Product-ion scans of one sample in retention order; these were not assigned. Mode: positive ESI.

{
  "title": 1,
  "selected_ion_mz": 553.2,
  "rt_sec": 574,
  "masses": [211.8, 228.9, 266.8, 309.0, 325.0, 325.9, 342.9, 405.0, 440.0, 536.2],
  "heights": [14, 17, 17, 18, 100, 50, 71, 13, 64, 11]
}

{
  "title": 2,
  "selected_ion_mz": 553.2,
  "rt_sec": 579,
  "masses": [210.8, 211.9, 308.0, 309.0, 325.0, 326.0, 342.9, 404.9, 440.0, 536.2],
  "heights": [17, 29, 16, 20, 100, 53, 60, 17, 91, 21]
}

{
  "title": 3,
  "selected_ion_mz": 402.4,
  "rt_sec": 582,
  "masses": [130.0, 202.8, 296.5, 310.6, 311.4, 312.1, 332.6, 338.7, 384.9, 392.4],
  "heights": [38, 34, 33, 100, 91, 43, 41, 32, 44, 99]
}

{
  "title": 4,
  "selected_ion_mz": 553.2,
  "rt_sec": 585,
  "masses": [211.0, 211.9, 266.9, 309.0, 325.0, 325.9, 343.0, 440.1, 535.0, 536.1],
  "heights": [14, 18, 21, 22, 100, 45, 84, 62, 14, 14]
}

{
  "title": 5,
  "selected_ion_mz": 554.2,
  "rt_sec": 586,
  "masses": [211.8, 266.8, 325.0, 326.0, 343.0, 344.0, 440.0, 441.1, 535.1, 536.1],
  "heights": [12, 10, 100, 35, 85, 9, 37, 9, 13, 14]
}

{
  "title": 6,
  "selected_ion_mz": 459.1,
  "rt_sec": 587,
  "masses": [168.4, 196.8, 263.0, 293.9, 360.0],
  "heights": [6, 31, 20, 7, 100]
}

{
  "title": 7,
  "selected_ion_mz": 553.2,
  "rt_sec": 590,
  "masses": [211.0, 211.8, 266.9, 307.1, 307.9, 309.0, 325.0, 325.9, 343.0, 440.0],
  "heights": [15, 27, 21, 16, 16, 28, 100, 58, 83, 75]
}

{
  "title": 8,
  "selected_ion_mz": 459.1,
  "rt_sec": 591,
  "masses": [196.8, 262.9, 360.0],
  "heights": [23, 19, 100]
}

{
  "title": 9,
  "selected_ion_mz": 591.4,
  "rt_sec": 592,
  "masses": [300.1, 336.5, 364.0, 381.3, 478.2, 547.1, 563.2, 573.1, 574.2, 591.2],
  "heights": [7, 8, 18, 12, 11, 17, 66, 24, 31, 100]
}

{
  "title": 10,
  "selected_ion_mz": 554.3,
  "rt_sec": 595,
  "masses": [211.9, 266.9, 309.0, 325.0, 326.0, 343.0, 344.1, 440.0, 441.0, 536.0],
  "heights": [10, 9, 10, 100, 42, 89, 10, 34, 11, 13]
}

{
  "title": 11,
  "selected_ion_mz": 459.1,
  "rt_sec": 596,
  "masses": [168.8, 196.8, 262.9, 360.0],
  "heights": [4, 21, 22, 100]
}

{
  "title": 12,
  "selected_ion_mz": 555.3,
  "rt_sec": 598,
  "masses": [212.0, 325.0, 326.0, 326.9, 343.0, 344.0, 345.0, 440.2, 441.1, 537.1],
  "heights": [16, 68, 100, 36, 69, 84, 12, 17, 43, 20]
}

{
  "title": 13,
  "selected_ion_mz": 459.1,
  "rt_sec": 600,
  "masses": [196.8, 263.0, 360.0],
  "heights": [23, 14, 100]
}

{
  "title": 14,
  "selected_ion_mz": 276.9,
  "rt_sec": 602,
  "masses": [85.9, 131.6, 248.9, 254.0, 254.9, 259.0, 267.6, 277.1],
  "heights": [5, 5, 11, 100, 12, 14, 15, 61]
}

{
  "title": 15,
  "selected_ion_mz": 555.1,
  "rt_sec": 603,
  "masses": [211.9, 325.0, 326.0, 327.0, 342.9, 344.0, 423.0, 440.0, 441.1, 537.0],
  "heights": [13, 53, 100, 38, 60, 69, 12, 17, 58, 21]
}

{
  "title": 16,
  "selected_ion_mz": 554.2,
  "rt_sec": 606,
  "masses": [211.9, 229.0, 309.1, 325.0, 326.0, 342.9, 344.0, 440.1, 441.1, 536.1],
  "heights": [12, 9, 9, 95, 53, 100, 10, 53, 12, 16]
}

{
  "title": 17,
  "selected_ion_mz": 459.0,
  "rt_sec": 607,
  "masses": [196.8, 263.0, 360.0],
  "heights": [26, 13, 100]
}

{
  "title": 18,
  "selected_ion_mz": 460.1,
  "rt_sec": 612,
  "masses": [196.8, 263.0, 263.9, 293.9, 360.0, 361.0],
  "heights": [34, 26, 6, 6, 100, 26]
}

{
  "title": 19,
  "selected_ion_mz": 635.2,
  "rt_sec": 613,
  "masses": [295.8, 314.0, 390.9, 418.8, 426.9, 488.0, 598.6, 617.1],
  "heights": [5, 40, 5, 8, 33, 6, 6, 100]
}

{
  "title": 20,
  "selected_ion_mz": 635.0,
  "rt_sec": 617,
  "masses": [217.0, 296.0, 314.0, 418.9, 427.0, 481.2, 487.9, 573.0, 599.0, 617.1],
  "heights": [5, 5, 31, 7, 20, 4, 7, 7, 5, 100]
}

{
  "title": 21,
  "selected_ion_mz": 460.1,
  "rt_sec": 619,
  "masses": [196.8, 197.9, 262.9, 264.1, 294.0, 337.2, 360.0, 361.1],
  "heights": [43, 6, 39, 4, 5, 5, 100, 28]
}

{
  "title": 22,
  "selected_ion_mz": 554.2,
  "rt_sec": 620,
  "masses": [211.9, 307.4, 308.3, 325.0, 325.9, 343.0, 343.9, 440.1, 441.0, 535.2],
  "heights": [17, 8, 13, 100, 44, 76, 10, 34, 17, 10]
}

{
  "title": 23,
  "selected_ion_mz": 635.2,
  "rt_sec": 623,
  "masses": [296.0, 314.0, 418.9, 427.0, 488.0, 599.0, 617.1],
  "heights": [5, 42, 7, 19, 6, 7, 100]
}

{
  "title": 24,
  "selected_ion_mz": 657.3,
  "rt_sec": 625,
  "masses": [538.2, 556.3, 557.2, 595.2, 613.2, 639.3, 640.3, 657.3],
  "heights": [6, 60, 6, 23, 17, 42, 4, 100]
}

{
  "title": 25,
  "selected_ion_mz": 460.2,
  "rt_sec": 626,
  "masses": [196.8, 197.9, 263.0, 264.0, 294.0, 337.4, 360.0, 361.1],
  "heights": [32, 4, 38, 5, 7, 10, 100, 37]
}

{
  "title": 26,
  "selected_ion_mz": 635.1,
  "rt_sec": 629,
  "masses": [296.1, 314.0, 390.9, 418.7, 427.0, 488.0, 599.1, 617.1],
  "heights": [4, 43, 4, 6, 34, 7, 4, 100]
}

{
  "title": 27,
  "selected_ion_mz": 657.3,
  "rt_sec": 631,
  "masses": [336.0, 538.0, 556.2, 557.6, 595.2, 613.2, 638.7, 639.3, 657.3],
  "heights": [4, 5, 63, 3, 26, 15, 5, 40, 100]
}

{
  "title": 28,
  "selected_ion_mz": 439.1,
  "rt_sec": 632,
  "masses": [182.6, 210.8, 228.9, 307.9, 326.0],
  "heights": [5, 38, 11, 5, 100]
}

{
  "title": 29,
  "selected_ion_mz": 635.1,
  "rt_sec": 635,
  "masses": [296.1, 314.0, 408.9, 418.9, 427.0, 487.9, 599.1, 617.1],
  "heights": [5, 39, 5, 9, 32, 6, 8, 100]
}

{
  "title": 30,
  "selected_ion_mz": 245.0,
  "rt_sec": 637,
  "masses": [69.8, 119.9, 199.8, 216.9, 245.1],
  "heights": [19, 54, 6, 100, 10]
}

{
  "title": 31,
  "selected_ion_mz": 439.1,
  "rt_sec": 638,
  "masses": [210.8, 228.9, 326.0],
  "heights": [34, 14, 100]
}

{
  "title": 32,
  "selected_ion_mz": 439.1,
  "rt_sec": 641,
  "masses": [210.8, 228.9, 326.0],
  "heights": [35, 12, 100]
}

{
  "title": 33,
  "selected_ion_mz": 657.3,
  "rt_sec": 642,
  "masses": [449.1, 556.2, 595.3, 613.3, 639.3, 657.2],
  "heights": [3, 64, 15, 10, 31, 100]
}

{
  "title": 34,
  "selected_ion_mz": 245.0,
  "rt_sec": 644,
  "masses": [69.8, 120.0, 199.8, 216.9, 245.0],
  "heights": [19, 48, 10, 100, 10]
}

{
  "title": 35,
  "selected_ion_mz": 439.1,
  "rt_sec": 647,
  "masses": [182.9, 210.8, 228.9, 308.0, 326.0],
  "heights": [7, 35, 17, 4, 100]
}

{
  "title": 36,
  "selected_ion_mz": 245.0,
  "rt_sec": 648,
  "masses": [69.8, 120.0, 199.8, 216.3, 216.9, 228.2, 245.0],
  "heights": [16, 55, 7, 7, 100, 7, 15]
}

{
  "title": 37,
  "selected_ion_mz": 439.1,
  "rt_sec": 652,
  "masses": [182.8, 210.8, 228.9, 323.9, 326.0],
  "heights": [7, 37, 18, 16, 100]
}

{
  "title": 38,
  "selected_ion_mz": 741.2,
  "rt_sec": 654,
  "masses": [364.9, 467.2, 484.1, 494.1, 497.0, 512.1, 594.2, 627.3, 706.2, 724.2],
  "heights": [21, 8, 44, 12, 7, 100, 11, 7, 9, 80]
}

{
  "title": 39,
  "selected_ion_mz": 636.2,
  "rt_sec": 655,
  "masses": [314.0, 315.0, 426.3, 427.0, 428.2, 589.9, 617.1, 618.2],
  "heights": [28, 11, 4, 15, 6, 6, 34, 100]
}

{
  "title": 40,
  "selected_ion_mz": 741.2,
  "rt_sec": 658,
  "masses": [337.0, 365.0, 425.0, 467.1, 484.1, 494.2, 497.1, 512.1, 594.1, 724.2],
  "heights": [6, 14, 4, 6, 28, 6, 6, 100, 8, 55]
}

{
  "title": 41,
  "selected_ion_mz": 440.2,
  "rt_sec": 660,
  "masses": [182.7, 210.8, 211.9, 228.9, 323.9, 324.9, 326.0, 327.0, 421.1],
  "heights": [7, 52, 9, 22, 100, 25, 92, 25, 5]
}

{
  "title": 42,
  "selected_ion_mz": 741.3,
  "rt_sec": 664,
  "masses": [336.9, 365.0, 467.1, 484.1, 497.0, 512.1, 594.1, 706.2, 723.3, 724.2],
  "heights": [8, 18, 10, 31, 6, 100, 10, 7, 8, 70]
}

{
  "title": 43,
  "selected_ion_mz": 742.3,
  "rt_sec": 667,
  "masses": [365.0, 484.2, 485.2, 497.1, 512.2, 513.2, 595.2, 723.2, 724.2, 725.3],
  "heights": [9, 10, 9, 11, 100, 37, 6, 6, 89, 28]
}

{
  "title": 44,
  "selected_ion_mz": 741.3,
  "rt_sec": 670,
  "masses": [336.9, 365.0, 467.1, 484.1, 494.1, 497.0, 512.1, 594.2, 627.1, 724.2],
  "heights": [6, 15, 12, 30, 6, 9, 100, 15, 5, 65]
}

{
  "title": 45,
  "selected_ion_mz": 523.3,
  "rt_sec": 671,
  "masses": [244.9, 260.8, 262.9, 359.8, 407.9, 408.9, 426.0],
  "heights": [5, 19, 22, 8, 100, 8, 4]
}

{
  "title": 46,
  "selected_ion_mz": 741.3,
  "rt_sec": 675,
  "masses": [229.8, 364.9, 467.1, 484.1, 497.0, 512.1, 594.2, 627.3, 706.2, 724.2],
  "heights": [6, 15, 10, 34, 6, 100, 13, 5, 7, 66]
}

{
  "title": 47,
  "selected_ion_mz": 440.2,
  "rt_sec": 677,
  "masses": [210.8, 211.9, 229.0, 323.9, 324.9, 326.0, 326.9],
  "heights": [27, 5, 13, 100, 25, 20, 10]
}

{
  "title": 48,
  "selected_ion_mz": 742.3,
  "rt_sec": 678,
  "masses": [364.9, 484.1, 485.0, 497.1, 512.2, 513.2, 594.3, 723.3, 724.3, 725.3],
  "heights": [9, 16, 8, 19, 91, 32, 11, 15, 100, 24]
}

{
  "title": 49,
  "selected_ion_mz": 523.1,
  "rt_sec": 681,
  "masses": [244.8, 260.8, 262.9, 359.9, 408.0],
  "heights": [8, 21, 21, 11, 100]
}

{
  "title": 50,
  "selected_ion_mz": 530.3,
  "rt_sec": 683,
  "masses": [229.0, 244.8, 286.0, 370.9, 383.0, 393.2, 442.9, 484.3, 512.1, 513.0],
  "heights": [10, 22, 100, 10, 86, 24, 10, 29, 79, 15]
}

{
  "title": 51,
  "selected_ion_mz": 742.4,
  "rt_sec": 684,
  "masses": [230.0, 484.2, 485.2, 497.0, 512.1, 513.2, 707.4, 723.3, 724.3, 725.3],
  "heights": [7, 17, 11, 14, 100, 45, 8, 20, 73, 44]
}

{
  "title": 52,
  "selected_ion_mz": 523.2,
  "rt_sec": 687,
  "masses": [232.8, 244.9, 260.8, 262.9, 359.9, 407.2, 407.9, 426.0],
  "heights": [4, 6, 27, 22, 9, 4, 100, 4]
}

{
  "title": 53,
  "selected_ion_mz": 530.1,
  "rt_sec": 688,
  "masses": [154.7, 228.9, 244.8, 286.0, 301.9, 383.0, 393.0, 443.1, 484.1, 512.0],
  "heights": [8, 19, 20, 61, 9, 100, 21, 23, 11, 82]
}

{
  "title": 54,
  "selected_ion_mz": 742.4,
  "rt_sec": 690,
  "masses": [365.0, 484.1, 485.2, 497.1, 512.1, 513.1, 594.0, 723.3, 724.2, 725.2],
  "heights": [9, 19, 15, 18, 100, 37, 7, 9, 100, 46]
}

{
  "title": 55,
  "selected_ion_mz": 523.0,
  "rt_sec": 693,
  "masses": [232.8, 244.8, 260.8, 262.9, 359.8, 407.9],
  "heights": [8, 7, 28, 18, 8, 100]
}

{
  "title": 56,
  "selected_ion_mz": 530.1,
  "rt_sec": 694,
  "masses": [154.8, 229.0, 239.9, 286.0, 383.1, 393.1, 417.1, 443.1, 484.1, 512.0],
  "heights": [20, 19, 16, 66, 60, 23, 12, 21, 15, 100]
}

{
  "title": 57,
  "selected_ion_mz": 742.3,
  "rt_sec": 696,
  "masses": [365.1, 484.2, 485.1, 497.2, 512.1, 513.1, 594.2, 723.3, 724.2, 725.2],
  "heights": [8, 16, 9, 12, 100, 35, 9, 16, 81, 20]
}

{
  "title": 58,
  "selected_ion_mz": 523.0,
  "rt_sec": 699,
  "masses": [232.9, 244.8, 260.8, 262.9, 359.8, 407.9],
  "heights": [5, 6, 22, 12, 8, 100]
}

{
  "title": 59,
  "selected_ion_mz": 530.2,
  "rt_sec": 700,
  "masses": [216.9, 229.0, 244.8, 267.8, 285.9, 383.0, 393.1, 443.0, 484.1, 512.0],
  "heights": [13, 24, 12, 13, 80, 84, 24, 27, 27, 100]
}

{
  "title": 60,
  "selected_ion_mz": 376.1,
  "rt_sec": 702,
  "masses": [120.0, 125.8, 210.9, 216.9, 229.0, 244.2, 244.9, 251.8, 328.0, 332.4],
  "heights": [6, 6, 6, 35, 34, 6, 100, 6, 5, 5]
}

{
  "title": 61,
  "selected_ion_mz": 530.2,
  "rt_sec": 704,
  "masses": [154.7, 228.9, 244.9, 267.5, 285.9, 383.0, 393.0, 443.2, 484.2, 512.1],
  "heights": [17, 26, 18, 11, 65, 63, 20, 18, 16, 100]
}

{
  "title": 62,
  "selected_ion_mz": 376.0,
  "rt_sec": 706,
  "masses": [119.9, 216.9, 228.9, 244.8, 328.0, 346.0, 354.5, 357.9, 361.6, 376.2],
  "heights": [6, 22, 33, 100, 8, 5, 7, 6, 6, 11]
}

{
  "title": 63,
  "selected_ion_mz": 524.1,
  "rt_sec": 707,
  "masses": [260.8, 262.0, 262.9, 264.0, 360.0, 407.9, 409.0],
  "heights": [18, 4, 33, 4, 8, 100, 21]
}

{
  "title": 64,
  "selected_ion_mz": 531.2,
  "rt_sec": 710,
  "masses": [154.8, 228.9, 285.9, 287.0, 383.1, 384.0, 399.1, 512.1, 513.0, 529.5],
  "heights": [15, 9, 100, 15, 36, 10, 9, 72, 26, 10]
}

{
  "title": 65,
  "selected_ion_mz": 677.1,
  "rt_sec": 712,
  "masses": [244.9, 270.0, 408.0, 417.0, 505.1, 514.2, 544.1, 562.0, 649.2, 659.2],
  "heights": [18, 50, 51, 100, 12, 17, 23, 25, 16, 22]
}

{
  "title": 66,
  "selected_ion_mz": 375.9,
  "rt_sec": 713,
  "masses": [139.3, 210.7, 216.9, 229.0, 244.0, 244.8, 262.9, 317.0, 346.1, 376.2],
  "heights": [9, 8, 50, 90, 16, 100, 9, 9, 16, 15]
}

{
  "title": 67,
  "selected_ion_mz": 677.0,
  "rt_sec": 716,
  "masses": [244.8, 255.1, 269.9, 301.9, 408.1, 417.1, 496.0, 513.8, 562.0, 659.3],
  "heights": [10, 19, 46, 10, 100, 44, 11, 26, 26, 24]
}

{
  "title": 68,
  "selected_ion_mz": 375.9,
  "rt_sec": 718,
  "masses": [119.7, 216.8, 228.8, 244.1, 244.8, 328.0, 329.9, 357.1, 360.5, 375.9],
  "heights": [8, 29, 40, 7, 100, 24, 13, 7, 22, 14]
}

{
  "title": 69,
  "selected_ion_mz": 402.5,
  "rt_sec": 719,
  "masses": [120.1, 274.8, 296.0, 325.5, 354.2, 357.5, 366.7, 390.9, 393.1, 394.5],
  "heights": [23, 36, 28, 100, 18, 25, 48, 19, 46, 49]
}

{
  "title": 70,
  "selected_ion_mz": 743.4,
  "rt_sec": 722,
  "masses": [440.2, 485.1, 497.1, 498.0, 512.1, 513.1, 514.1, 724.3, 725.3, 726.3],
  "heights": [6, 7, 5, 12, 26, 65, 13, 15, 100, 12]
}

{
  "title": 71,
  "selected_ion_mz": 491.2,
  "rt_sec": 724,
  "masses": [228.7, 262.8, 344.0, 357.9, 359.9, 376.1, 410.6, 474.5],
  "heights": [10, 17, 7, 4, 8, 100, 24, 12]
}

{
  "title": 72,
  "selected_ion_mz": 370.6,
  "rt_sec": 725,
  "masses": [222.9, 284.8, 298.7, 304.6, 312.3, 325.1, 341.3, 342.7, 346.9, 354.9],
  "heights": [14, 23, 10, 9, 11, 18, 15, 17, 10, 100]
}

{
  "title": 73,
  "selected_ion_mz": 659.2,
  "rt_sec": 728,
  "masses": [226.8, 228.6, 244.9, 316.0, 343.9, 373.9, 491.1, 542.0, 588.1, 641.1],
  "heights": [13, 11, 6, 10, 100, 7, 100, 20, 10, 9]
}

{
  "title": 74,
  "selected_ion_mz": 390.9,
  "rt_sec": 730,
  "masses": [148.9, 166.8, 260.1, 278.8, 310.4, 345.9, 381.8, 382.7],
  "heights": [37, 23, 10, 32, 4, 10, 100, 13]
}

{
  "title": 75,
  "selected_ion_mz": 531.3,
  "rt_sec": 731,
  "masses": [154.8, 229.0, 286.0, 287.0, 383.1, 384.2, 399.1, 443.2, 512.1, 513.1],
  "heights": [9, 12, 100, 9, 22, 17, 9, 9, 84, 20]
}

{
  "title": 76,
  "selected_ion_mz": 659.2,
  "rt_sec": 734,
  "masses": [226.8, 228.8, 244.9, 316.1, 344.0, 374.0, 491.1, 542.1, 588.1, 641.2],
  "heights": [19, 7, 7, 9, 100, 6, 95, 14, 7, 9]
}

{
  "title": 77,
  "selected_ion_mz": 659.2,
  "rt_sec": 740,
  "masses": [226.9, 228.9, 244.9, 316.0, 325.9, 344.0, 374.1, 491.1, 542.2, 641.0],
  "heights": [23, 6, 12, 8, 6, 100, 9, 100, 25, 10]
}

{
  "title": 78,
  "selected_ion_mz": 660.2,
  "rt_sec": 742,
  "masses": [226.9, 228.9, 316.0, 344.0, 345.0, 491.1, 492.0, 542.0, 588.1, 641.2],
  "heights": [11, 4, 12, 87, 10, 100, 27, 13, 5, 8]
}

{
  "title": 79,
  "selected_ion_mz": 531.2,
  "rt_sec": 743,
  "masses": [154.8, 244.8, 285.9, 286.9, 383.0, 384.0, 393.2, 399.1, 512.2, 513.1],
  "heights": [12, 11, 97, 11, 26, 17, 16, 8, 100, 25]
}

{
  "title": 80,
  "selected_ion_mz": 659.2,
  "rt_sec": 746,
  "masses": [198.8, 226.8, 228.8, 315.8, 343.9, 413.0, 491.1, 542.0, 588.1, 641.1],
  "heights": [5, 21, 9, 8, 100, 6, 86, 16, 13, 11]
}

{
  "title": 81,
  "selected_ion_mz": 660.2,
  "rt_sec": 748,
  "masses": [226.7, 229.0, 316.0, 343.9, 345.0, 373.8, 491.1, 492.1, 542.1, 641.2],
  "heights": [18, 5, 13, 100, 15, 4, 95, 20, 19, 22]
}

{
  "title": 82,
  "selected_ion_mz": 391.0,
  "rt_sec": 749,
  "masses": [148.9, 166.8, 257.7, 260.5, 261.2, 274.3, 278.6, 323.1, 353.2, 381.8],
  "heights": [100, 74, 5, 8, 5, 7, 94, 9, 6, 74]
}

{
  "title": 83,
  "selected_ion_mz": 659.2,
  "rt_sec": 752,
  "masses": [226.9, 228.8, 246.6, 316.1, 344.0, 373.9, 491.0, 542.1, 588.1, 641.2],
  "heights": [21, 6, 4, 10, 100, 7, 88, 13, 8, 14]
}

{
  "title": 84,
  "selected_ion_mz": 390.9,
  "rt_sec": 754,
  "masses": [112.6, 149.0, 166.6, 259.9, 278.7, 326.8, 332.6, 345.6, 381.7, 391.1],
  "heights": [6, 100, 66, 15, 94, 5, 5, 10, 52, 5]
}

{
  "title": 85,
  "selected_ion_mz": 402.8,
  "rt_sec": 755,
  "masses": [177.6, 320.9, 355.0, 355.9, 360.0, 362.2, 370.9, 384.8, 390.0, 393.1],
  "heights": [35, 42, 46, 71, 69, 75, 100, 61, 56, 64]
}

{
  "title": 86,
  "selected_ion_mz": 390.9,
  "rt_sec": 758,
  "masses": [112.5, 149.0, 166.7, 260.4, 278.7, 347.2, 381.0, 381.7],
  "heights": [7, 100, 34, 8, 43, 4, 21, 13]
}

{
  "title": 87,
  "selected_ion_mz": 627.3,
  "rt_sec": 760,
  "masses": [337.2, 364.9, 383.0, 439.1, 467.2, 484.1, 495.8, 512.1],
  "heights": [5, 25, 8, 8, 5, 22, 10, 100]
}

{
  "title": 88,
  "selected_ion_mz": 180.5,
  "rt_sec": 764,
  "masses": [84.6, 104.9, 122.8, 136.8, 147.9, 161.9, 162.8, 165.4, 166.8],
  "heights": [10, 6, 6, 5, 11, 6, 100, 10, 10]
}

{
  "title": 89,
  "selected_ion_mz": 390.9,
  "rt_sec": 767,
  "masses": [148.9, 166.7, 260.6, 278.8, 292.8, 316.6, 361.4, 381.7, 382.6, 391.1],
  "heights": [100, 73, 18, 82, 9, 10, 12, 12, 18, 12]
}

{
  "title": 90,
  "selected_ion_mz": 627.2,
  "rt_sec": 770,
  "masses": [267.4, 268.1, 365.0, 466.9, 479.9, 484.0, 490.1, 494.1, 512.1, 608.9],
  "heights": [5, 6, 16, 6, 16, 33, 15, 11, 100, 6]
}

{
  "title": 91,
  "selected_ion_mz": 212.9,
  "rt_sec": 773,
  "masses": [71.8, 85.8, 116.7, 137.0, 139.9, 167.9, 171.0, 184.9, 195.0, 198.5],
  "heights": [7, 8, 6, 5, 14, 45, 8, 100, 15, 8]
}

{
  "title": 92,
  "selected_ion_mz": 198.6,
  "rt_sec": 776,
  "masses": [85.7, 110.8, 153.0, 156.0, 163.2, 165.4, 166.6, 180.4, 181.1, 183.2],
  "heights": [26, 10, 12, 9, 28, 13, 100, 70, 18, 19]
}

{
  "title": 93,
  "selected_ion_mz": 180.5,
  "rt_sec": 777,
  "masses": [95.4, 119.9, 122.8, 134.8, 162.2, 162.8, 166.5, 180.7],
  "heights": [9, 11, 6, 5, 7, 100, 12, 9]
}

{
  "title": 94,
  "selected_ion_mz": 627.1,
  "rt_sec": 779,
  "masses": [267.8, 364.8, 382.7, 480.0, 484.2, 493.7, 512.1, 596.4, 609.0, 627.2],
  "heights": [9, 8, 9, 13, 19, 9, 100, 9, 12, 5]
}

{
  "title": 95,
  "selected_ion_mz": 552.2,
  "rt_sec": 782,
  "masses": [295.9, 439.1, 440.1, 455.2, 461.0, 523.4, 534.1, 552.3],
  "heights": [4, 100, 34, 10, 7, 10, 8, 91]
}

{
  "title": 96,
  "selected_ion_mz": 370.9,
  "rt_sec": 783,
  "masses": [173.0, 248.7, 251.9, 255.6, 257.1, 257.9, 290.9, 298.7, 309.8, 354.8],
  "heights": [29, 8, 7, 7, 10, 19, 9, 18, 9, 100]
}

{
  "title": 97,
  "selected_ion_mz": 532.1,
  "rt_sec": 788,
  "masses": [229.0, 230.0, 302.0, 302.9, 376.0, 377.0, 378.0, 398.6, 400.1, 513.1],
  "heights": [49, 33, 29, 53, 31, 100, 11, 6, 20, 48]
}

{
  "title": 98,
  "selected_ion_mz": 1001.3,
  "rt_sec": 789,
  "masses": [336.9, 364.9, 577.1, 594.2, 724.3, 741.2, 744.2, 772.3, 869.4, 984.3],
  "heights": [11, 11, 7, 60, 7, 26, 12, 49, 7, 100]
}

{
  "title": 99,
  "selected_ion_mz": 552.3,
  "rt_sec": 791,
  "masses": [439.2, 440.2, 533.2, 534.3, 552.3],
  "heights": [87, 17, 5, 7, 100]
}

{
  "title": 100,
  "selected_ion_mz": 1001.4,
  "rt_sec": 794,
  "masses": [337.0, 365.0, 528.1, 577.1, 594.1, 741.3, 744.3, 772.2, 869.4, 984.3],
  "heights": [8, 21, 7, 18, 69, 30, 14, 55, 8, 100]
}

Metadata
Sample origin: Pseudomonas aeruginosa
Instrument: LCQ Advantage
Treatment: taurolithocholic acid (TLCA)
Strain: PA14
Project: Biofilm inhibitor taurolithocholic acid alters colony morphology, specialized metabolism, and virulence of Pseudomonas aeruginosa
Keywords: Bile acids, biofilms, taurolithocholic acid
